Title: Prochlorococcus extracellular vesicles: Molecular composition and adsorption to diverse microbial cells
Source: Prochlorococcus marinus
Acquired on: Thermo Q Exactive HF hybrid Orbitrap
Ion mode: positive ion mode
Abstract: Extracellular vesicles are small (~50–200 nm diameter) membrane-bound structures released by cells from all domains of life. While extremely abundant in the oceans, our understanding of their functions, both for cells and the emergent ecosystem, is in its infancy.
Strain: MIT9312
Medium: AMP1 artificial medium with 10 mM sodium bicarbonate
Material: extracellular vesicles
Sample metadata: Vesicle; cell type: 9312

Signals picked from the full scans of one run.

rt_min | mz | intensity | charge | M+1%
10.04 | 242.223 | 6.1e5 | 1 | 12
10.15 | 710.071 | 1.1e6 | - | -
10.15 | 605.063 | 8.8e5 | - | -
10.16 | 712.068 | 2.4e6 | - | -
10.16 | 552.060 | 1.8e6 | - | -
10.16 | 660.064 | 9.3e5 | - | -
10.16 | 872.077 | 6.4e5 | - | -
10.21 | 714.065 | 2.8e6 | - | -
10.21 | 707.076 | 2.5e6 | - | -
10.21 | 553.059 | 1.7e6 | - | -
10.21 | 873.075 | 6.7e5 | - | -
10.21 | 874.074 | 6.3e5 | - | -
10.22 | 338.050 | 5.1e6 | - | -
10.22 | 444.057 | 3.1e6 | - | -
10.22 | 342.044 | 1.8e6 | - | -
10.22 | 285.047 | 1.5e6 | - | -
10.22 | 393.050 | 1.4e6 | - | -
10.22 | 442.060 | 1.1e6 | - | -
10.22 | 287.044 | 9.4e5 | - | -
10.22 | 283.050 | 9.1e5 | - | -
10.22 | 495.063 | 6.8e5 | - | -
10.24 | 162.112 | 1.8e6 | 1 | 8
10.24 | 450.048 | 8.5e5 | - | -
10.24 | 550.063 | 8.2e5 | - | -
10.27 | 446.054 | 3.6e6 | - | -
10.27 | 499.057 | 2.7e6 | - | -
10.27 | 336.053 | 2.5e6 | - | -
10.27 | 179.041 | 1.7e6 | - | -
10.27 | 389.056 | 6.7e5 | - | -
10.29 | 340.047 | 4.0e6 | - | -
10.29 | 395.047 | 7.8e5 | - | -
10.30 | 713.067 | 2.6e7 | - | -
10.30 | 711.070 | 2.2e7 | - | -
10.30 | 715.064 | 2.1e7 | 1 | 8
10.30 | 709.073 | 1.1e7 | - | -
10.30 | 719.058 | 5.1e6 | - | -
10.30 | 448.051 | 2.2e6 | - | -
10.30 | 497.060 | 2.0e6 | - | -
10.30 | 501.054 | 2.0e6 | - | -
10.30 | 177.044 | 1.8e6 | - | -
10.30 | 721.055 | 1.6e6 | - | -
10.30 | 391.053 | 1.6e6 | - | -
10.30 | 554.057 | 1.5e6 | 1 | 58
10.30 | 551.062 | 1.2e6 | - | -
10.30 | 607.060 | 8.5e5 | - | -
10.30 | 662.061 | 6.7e5 | - | -
10.32 | 503.051 | 9.5e5 | 1 | 6
10.32 | 658.067 | 8.1e5 | - | -
10.36 | 194.010 | 3.0e6 | 1 | 11
10.36 | 198.004 | 6.2e5 | - | -
10.38 | 198.011 | 3.4e6 | 1 | 6
10.41 | 182.033 | 4.8e6 | 1 | 10
10.46 | 148.106 | 4.2e6 | 1 | 11
10.47 | 165.133 | 9.9e5 | 1 | 10
10.60 | 171.113 | 3.8e6 | - | -
10.70 | 222.113 | 2.5e6 | 1 | 13
10.71 | 141.113 | 3.4e7 | 1 | 7
10.71 | 104.071 | 2.1e6 | 1 | 5
10.73 | 151.035 | 1.1e6 | 1 | 12
10.76 | 192.062 | 9.9e5 | 1 | 12
10.86 | 197.009 | 9.7e5 | - | -
10.88 | 199.042 | 9.7e5 | - | -
10.91 | 181.031 | 1.6e6 | - | -
11.02 | 100.113 | 8.1e5 | - | -
11.07 | 93.074 | 2.1e6 | 1 | 2
11.50 | 114.559 | 6.3e5 | - | -
11.77 | 112.087 | 1.4e6 | - | -
11.93 | 178.123 | 1.2e6 | 1 | 12
12.02 | 103.087 | 8.9e5 | 1 | 6
12.02 | 119.082 | 7.2e5 | - | -
12.48 | 164.067 | 2.6e7 | 1 | 11
12.48 | 180.044 | 2.7e6 | 1 | 7
12.72 | 125.038 | 1.2e6 | - | -
12.84 | 139.018 | 4.0e6 | - | -
12.86 | 123.041 | 8.7e6 | 1 | 12
12.86 | 141.051 | 1.5e6 | 1 | 5
12.91 | 157.170 | 7.7e5 | 1 | 11
12.95 | 312.041 | 7.2e5 | - | -
13.59 | 265.004 | 1.0e6 | - | -
13.64 | 522.203 | 2.1e6 | 1 | 21
13.66 | 250.988 | 2.7e6 | - | -
13.82 | 140.011 | 8.3e5 | - | -
14.08 | 300.975 | 6.2e5 | 1 | 9
14.11 | 116.011 | 5.9e5 | - | -
14.13 | 116.082 | 1.2e6 | - | -
14.24 | 357.934 | 9.7e6 | 1 | 15
14.24 | 414.884 | 8.1e6 | 1 | 14
14.24 | 300.984 | 7.5e6 | - | -
14.24 | 430.862 | 5.9e5 | - | -
14.25 | 302.981 | 1.0e6 | 1 | 6
14.28 | 359.931 | 1.3e6 | - | -
14.31 | 100.087 | 1.6e6 | 1 | 5
14.33 | 373.912 | 1.1e6 | 1 | 3
14.41 | 684.256 | 1.2e6 | 1 | 31
14.55 | 301.985 | 1.1e6 | - | -
14.56 | 379.916 | 7.7e5 | - | -
14.58 | 316.961 | 1.0e6 | - | -
15.17 | 246.031 | 6.9e5 | 1 | 8
15.19 | 244.033 | 4.7e6 | - | -
15.29 | 205.004 | 1.1e6 | - | -
